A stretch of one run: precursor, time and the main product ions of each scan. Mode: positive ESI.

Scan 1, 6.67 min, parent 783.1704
783.171  1000
393.289  54
781.503  42
413.257  31
633.149  29
198.956  19
634.146  17
357.064  14
355.067  13
394.288  13
781.193  12
223.044  10
214.953  10
356.059  9
284.997  8
358.062  8
359.020  7
766.164  7

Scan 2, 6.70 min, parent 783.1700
783.171  1000
393.290  435
413.259  242
394.296  103
781.499  65
414.264  62
198.956  45
301.130  30
633.158  16
779.528  15
781.195  14
356.063  13
104.965  13

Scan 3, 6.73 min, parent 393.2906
149.000  1000
104.964  247
172.960  163
90.946  151
393.292  138
176.045  89
150.003  86
240.953  81
186.974  57
167.013  31

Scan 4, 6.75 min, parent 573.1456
573.147  1000
413.259  90
301.046  62
300.055  59
299.046  44
238.065  42
357.061  36
184.867  35
172.958  32
239.068  32
571.224  28
104.963  27
227.026  26
237.068  26
186.975  26
356.059  26
226.863  25
128.927  23

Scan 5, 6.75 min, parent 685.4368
685.437  1000
519.257  31
200.933  16
172.962  16
214.950  15
683.449  15
421.127  13
104.962  13
228.964  11
254.965  10
186.978  9
211.123  9
520.257  9

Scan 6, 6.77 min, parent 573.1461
573.146  1000
128.930  69
184.869  67
237.062  48
571.217  45
299.052  43
176.044  41
123.094  40
185.869  40
357.060  40
283.038  38
223.046  38
239.062  38
571.301  38
225.038  37
355.062  36
300.048  35
519.260  34

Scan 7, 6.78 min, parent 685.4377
685.436  1000
519.260  30
299.051  25
355.063  18
223.048  17
228.965  13
359.024  11
520.248  10
184.871  10
683.448  9
104.963  9

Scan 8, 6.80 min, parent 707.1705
707.170  1000
357.060  28
355.061  22
299.052  18
703.535  15
356.062  13
301.048  13
359.022  12
360.021  12
361.019  11
704.534  10
300.051  9
223.047  9
429.081  8
284.999  8
286.995  8
225.028  7
431.079  6

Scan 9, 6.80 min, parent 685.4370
685.436  1000
355.062  114
359.019  78
223.046  76
299.049  44
284.998  42
356.060  35
167.034  34
429.081  29
371.091  28
281.039  28
225.027  27
357.065  25
341.011  23
266.988  21
360.021  21
361.021  19
519.263  18

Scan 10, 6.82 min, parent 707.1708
707.170  1000
357.060  32
355.060  26
356.062  23
299.050  20
223.048  17
361.018  17
284.998  14
359.020  14
301.047  13
300.051  11
286.993  11
225.029  10
360.019  10
285.998  9
358.059  9
224.047  6
343.006  6

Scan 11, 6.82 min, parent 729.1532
467.097  1000
541.119  814
285.026  551
468.097  421
542.118  411
543.116  284
685.438  263
469.096  257
686.440  132
359.049  127
286.026  126
211.001  121
544.117  101
729.151  89
470.097  83
287.023  82
615.139  74
136.976  41

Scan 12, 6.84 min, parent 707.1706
707.170  1000
357.059  35
355.061  28
356.061  22
299.050  19
223.047  19
361.018  18
284.997  16
301.047  15
359.019  15
300.051  13
225.042  12
286.994  11
360.019  10
358.060  10
224.047  9
431.082  8
285.998  8

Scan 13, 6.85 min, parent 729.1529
467.097  1000
541.118  819
285.025  524
468.098  437
542.118  427
469.096  293
543.116  290
286.026  143
211.001  141
685.436  141
359.049  102
544.118  88
470.095  79
287.023  78
686.438  64
729.151  63
615.140  55
136.976  52

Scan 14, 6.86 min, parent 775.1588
707.170  1000
467.097  942
541.118  751
708.171  702
285.025  669
709.169  570
468.097  432
542.118  356
469.096  284
543.116  252
710.168  244
729.151  213
730.152  148
286.026  146
211.001  130
359.049  127
731.152  110
711.167  87

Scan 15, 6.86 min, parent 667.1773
359.020  1000
341.008  366
360.020  358
225.027  337
167.034  267
239.079  247
355.061  227
284.997  216
361.017  202
149.022  191
299.050  179
429.082  168
221.067  117
342.009  106
73.013  103
147.043  95
356.062  82
430.083  82

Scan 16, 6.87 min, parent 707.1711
707.171  1000
357.059  37
355.061  27
299.051  24
356.062  23
223.047  21
361.018  18
301.049  17
284.997  16
359.020  15
300.052  13
286.996  12
225.027  12
360.020  12
358.059  11
224.048  10
431.081  9
285.998  8

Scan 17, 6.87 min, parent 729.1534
467.097  1000
541.118  783
285.026  526
468.098  451
542.119  383
469.096  277
543.117  264
211.001  119
286.027  113
359.047  93
544.117  84
287.022  67
729.151  66
615.139  65
470.096  64
685.436  52
136.976  48
616.139  41

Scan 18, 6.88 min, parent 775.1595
707.170  1000
467.098  973
708.171  756
541.118  718
285.025  614
709.170  567
468.099  427
542.120  416
543.117  292
469.095  291
710.170  248
729.153  207
730.154  167
286.026  138
211.001  127
359.048  109
731.152  107
544.117  89

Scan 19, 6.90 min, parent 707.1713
707.170  1000
357.060  44
355.061  32
356.062  29
223.047  24
299.051  23
361.018  20
284.997  18
359.019  16
301.048  16
300.051  14
286.995  14
225.029  12
360.021  12
358.060  11
431.081  10
285.998  10
373.090  8

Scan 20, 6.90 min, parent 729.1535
467.098  1000
541.119  760
285.025  499
468.098  450
542.120  382
469.096  278
543.118  247
211.002  113
286.026  112
359.049  107
685.436  90
544.117  87
470.096  76
729.155  67
287.023  66
615.139  64
136.976  57
686.441  50

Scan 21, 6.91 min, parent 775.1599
707.172  1000
467.098  951
708.172  744
541.119  725
285.026  604
709.170  530
468.098  413
542.120  382
543.118  262
710.171  253
469.098  237
729.153  192
730.152  170
211.002  143
286.027  126
359.048  118
731.152  112
470.097  89

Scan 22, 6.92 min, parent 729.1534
467.098  1000
541.119  801
285.026  543
468.099  487
542.120  397
469.096  281
543.118  270
286.026  131
211.002  128
685.437  128
359.048  116
544.116  88
136.976  75
615.141  75
470.096  72
686.438  70
729.152  70
287.024  58

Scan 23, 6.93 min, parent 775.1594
707.171  1000
467.098  987
541.118  774
708.172  756
285.026  684
709.171  555
468.099  456
542.120  383
469.096  298
543.116  267
710.168  263
729.153  154
730.153  147
286.027  133
211.001  133
359.048  116
731.151  115
470.098  106

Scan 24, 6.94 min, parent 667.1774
359.020  1000
519.258  391
239.081  319
167.035  273
355.062  262
360.023  245
225.027  228
341.009  220
361.017  210
284.997  203
299.049  193
149.020  187
214.950  181
520.262  170
429.080  147
221.066  145
73.014  141
228.966  122

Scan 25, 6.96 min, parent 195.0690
138.042  1000
110.043  269
195.068  231
123.016  166
83.028  91
109.010  54
139.043  33

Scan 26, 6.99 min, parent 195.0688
138.042  1000
110.044  285
195.070  255
123.016  162
83.028  58
154.054  35
139.046  31

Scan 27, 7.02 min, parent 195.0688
138.042  1000
195.069  384
110.044  208
123.016  202
83.029  67
109.011  50
111.025  35

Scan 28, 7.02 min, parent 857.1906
857.190  1000
707.169  23
855.194  20
214.951  20
708.170  18
355.058  18
230.924  14
80.918  13
268.988  11
357.058  11
648.162  11
338.943  10
195.067  10

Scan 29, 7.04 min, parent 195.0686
138.042  1000
110.044  265
195.069  262
123.017  155
83.029  105
70.032  47
139.045  42
109.012  38

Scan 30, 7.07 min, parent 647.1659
647.166  1000
237.064  116
357.058  89
301.049  61
355.063  55
239.062  47
299.048  47
286.992  43
238.066  36
284.997  35
361.013  33
167.039  26
300.054  25
356.058  25
223.047  24
184.869  21
225.024  21
285.995  21

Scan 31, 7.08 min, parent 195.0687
138.041  1000
110.043  229
195.067  204
123.017  139
83.029  46
139.043  44
109.013  40
154.053  38

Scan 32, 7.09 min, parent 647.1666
647.165  1000
357.059  86
237.063  70
355.060  56
356.063  52
238.064  46
301.049  44
239.063  41
299.053  33
300.051  31
286.996  27
284.996  26
223.048  26
361.017  24
225.030  22
359.018  21
286.002  20
281.040  19

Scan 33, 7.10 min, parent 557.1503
557.148  1000
184.869  637
172.957  586
104.965  581
186.975  421
254.967  421
176.045  352
519.259  339
486.428  305
200.936  281
158.942  240
214.950  236
555.421  187
164.894  163
240.951  147
554.325  147

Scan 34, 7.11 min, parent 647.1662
647.167  1000
357.058  101
237.064  77
355.062  59
299.048  59
238.064  57
301.050  46
284.996  43
239.064  40
361.017  33
286.996  33
300.049  31
356.063  31
359.021  31
358.060  30
225.045  27
214.949  27
73.013  26

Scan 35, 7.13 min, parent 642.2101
355.060  1000
237.063  938
299.049  535
284.997  391
356.061  335
359.019  274
225.028  224
223.048  211
357.058  205
238.064  196
300.049  156
281.038  136
266.985  133
360.020  110
239.061  107
167.035  104
285.996  97
282.039  89

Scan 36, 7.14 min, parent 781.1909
781.190  1000
357.060  44
355.061  32
356.063  30
647.165  27
299.050  23
359.019  18
648.167  17
361.019  16
300.051  14
223.048  14
360.021  14
284.996  13
373.090  11
301.048  11
431.080  10
286.994  9
285.998  9

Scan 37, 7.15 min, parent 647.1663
647.165  1000
237.064  134
355.062  112
357.061  78
299.051  78
356.063  61
238.062  60
361.018  58
284.994  56
301.047  56
239.062  53
358.059  40
286.996  35
300.058  32
283.034  31
285.997  31
268.984  27
223.047  26

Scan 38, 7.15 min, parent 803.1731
541.119  1000
467.098  735
359.048  518
542.119  513
543.117  336
468.099  315
469.096  201
360.048  151
285.026  147
544.118  108
361.046  78
615.141  68
136.977  61
470.097  50
616.140  44
545.117  40
211.002  37
617.136  33

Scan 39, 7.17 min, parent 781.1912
781.190  1000
357.059  41
355.061  38
356.062  32
299.050  26
359.019  17
301.048  17
300.052  17
284.997  16
223.047  16
361.019  15
360.020  13
431.078  11
286.994  10
225.029  10
358.060  10
371.092  9
285.998  9

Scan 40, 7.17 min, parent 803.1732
541.119  1000
467.098  726
359.048  532
542.119  530
543.117  358
468.099  312
469.096  222
285.025  161
360.049  159
544.117  119
361.047  89
615.138  72
136.976  59
470.096  55
211.002  45
616.139  43
286.026  36
545.115  34

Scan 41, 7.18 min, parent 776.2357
355.061  1000
299.050  523
359.020  400
356.062  377
223.047  323
284.998  303
371.092  265
429.083  197
357.059  197
281.038  158
225.027  156
300.051  139
360.020  122
341.009  112
361.018  102
297.071  92
149.022  90
430.084  89

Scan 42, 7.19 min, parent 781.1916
781.191  1000
357.059  55
355.062  55
356.062  44
299.051  42
284.997  26
223.047  25
359.021  25
300.052  22
301.048  19
361.018  19
360.020  18
358.059  15
286.996  14
281.038  12
431.081  12
373.089  12
371.093  11

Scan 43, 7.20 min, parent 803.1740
541.119  1000
467.098  756
359.048  551
542.119  518
543.117  373
468.098  330
469.096  197
360.049  167
285.026  161
544.117  110
361.046  91
615.140  72
136.976  65
470.096  49
211.002  43
616.139  42
286.026  41
545.117  35

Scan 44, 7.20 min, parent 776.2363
355.061  1000
299.050  508
359.020  424
356.062  368
223.047  320
284.997  257
371.092  251
357.059  228
429.082  197
281.038  163
360.020  155
225.027  126
341.007  125
300.052  107
372.095  99
430.085  96
149.022  84
167.034  81

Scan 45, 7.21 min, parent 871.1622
541.118  1000
359.049  866
467.098  816
542.119  499
543.115  378
468.099  365
783.189  290
469.096  219
285.026  213
360.050  177
361.047  171
784.190  167
803.171  151
804.175  144
544.117  119
805.171  100
782.190  97
455.055  89

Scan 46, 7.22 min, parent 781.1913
781.191  1000
357.060  54
355.061  49
356.062  41
299.051  35
359.020  22
284.998  22
223.047  21
361.018  19
301.049  19
300.051  19
360.020  15
286.995  13
358.060  12
285.998  12
373.091  11
281.039  11
371.093  11

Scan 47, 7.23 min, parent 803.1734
541.119  1000
467.098  733
359.048  536
542.119  526
543.117  354
468.099  330
469.096  217
360.049  173
285.026  164
544.118  117
361.046  93
615.139  69
470.096  56
136.976  56
211.001  47
616.140  41
286.026  34
545.117  33

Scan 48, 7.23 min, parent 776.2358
355.061  1000
299.050  491
359.020  393
356.062  349
223.047  299
284.997  272
371.093  238
357.059  233
429.083  204
281.038  144
360.021  141
225.027  132
300.051  131
341.009  130
167.034  87
266.986  87
430.084  87
372.094  86

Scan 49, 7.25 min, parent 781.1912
781.190  1000
355.062  65
357.059  64
356.062  55
299.050  43
359.019  30
284.997  30
223.047  30
300.052  27
360.020  25
301.048  25
361.018  23
225.029  18
358.058  17
431.080  17
281.039  16
285.997  16
373.089  16

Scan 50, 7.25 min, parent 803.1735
541.119  1000
467.098  748
359.048  523
542.119  507
543.117  362
468.099  350
469.096  207
285.026  175
360.049  161
544.117  120
361.047  87
136.976  69
615.139  66
470.097  61
211.002  56
616.141  45
286.026  35
545.115  34

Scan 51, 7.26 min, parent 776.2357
355.061  1000
299.050  503
359.020  401
356.062  360
223.047  309
284.997  286
371.093  255
357.059  224
429.083  177
281.038  172
360.020  152
225.027  150
300.051  129
341.009  122
372.094  98
430.084  92
167.034  90
149.022  87

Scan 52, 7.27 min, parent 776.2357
355.061  1000
299.050  521
359.020  417
356.062  345
223.047  317
284.998  307
371.093  235
357.059  212
281.039  166
429.082  161
225.027  159
341.008  151
300.051  131
360.021  119
167.034  97
149.022  95
430.083  93
266.985  92

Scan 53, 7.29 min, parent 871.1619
541.119  1000
467.098  862
359.047  778
542.119  595
543.118  399
285.026  303
783.196  294
468.097  288
360.049  259
469.091  203
803.175  147
804.168  135
544.113  118
361.047  105
784.179  104
615.135  92
782.194  84
470.103  74

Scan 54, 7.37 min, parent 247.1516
124.061  1000
148.063  222
107.032  136
83.029  86
165.090  79
125.064  46
184.865  30

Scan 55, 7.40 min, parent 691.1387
691.138  1000
687.441  99
688.450  56
214.950  24
299.057  19
172.959  18
104.965  16
689.524  15
300.048  15
254.970  13
223.048  12
519.261  12
240.948  11
689.442  11
356.069  11
284.996  10
301.047  10
268.983  10

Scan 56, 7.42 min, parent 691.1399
691.139  1000
687.442  58
688.448  43
299.046  24
301.050  21
186.975  19
172.959  19
223.046  17
214.950  17
240.950  16
357.062  15
228.966  15
268.985  12
355.064  12
225.029  11
361.023  11
104.964  10
300.054  9

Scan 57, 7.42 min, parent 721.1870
721.187  1000
685.437  498
237.063  93
357.060  76
361.018  65
356.062  51
355.062  50
238.064  48
239.060  45
360.021  43
686.440  41
214.950  36
223.047  34
359.019  34
299.053  32
301.048  30
358.060  29
429.083  25

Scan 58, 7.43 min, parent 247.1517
124.061  1000
148.063  364
165.092  121
107.032  70
83.030  61
149.066  60

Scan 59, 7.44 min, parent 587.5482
587.548  1000
519.261  107
520.260  39
104.964  17
176.042  10
172.961  9
186.977  9
521.263  8
240.950  8
254.969  7
158.942  6
90.945  6
123.092  5
214.948  5

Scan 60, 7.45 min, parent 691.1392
691.139  1000
687.445  42
688.444  30
299.051  21
223.049  20
357.058  17
356.060  16
355.060  14
186.977  13
227.020  12
225.040  10
301.046  10
300.053  10
224.048  9
240.952  8
689.576  8
207.013  8
302.044  8

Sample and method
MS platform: impact HD
Study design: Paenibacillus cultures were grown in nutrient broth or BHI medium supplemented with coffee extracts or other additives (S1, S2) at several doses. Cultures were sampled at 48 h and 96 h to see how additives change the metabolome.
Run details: run type: blank
Project: Paenibacillus spp with coffee extracts Pilot 1
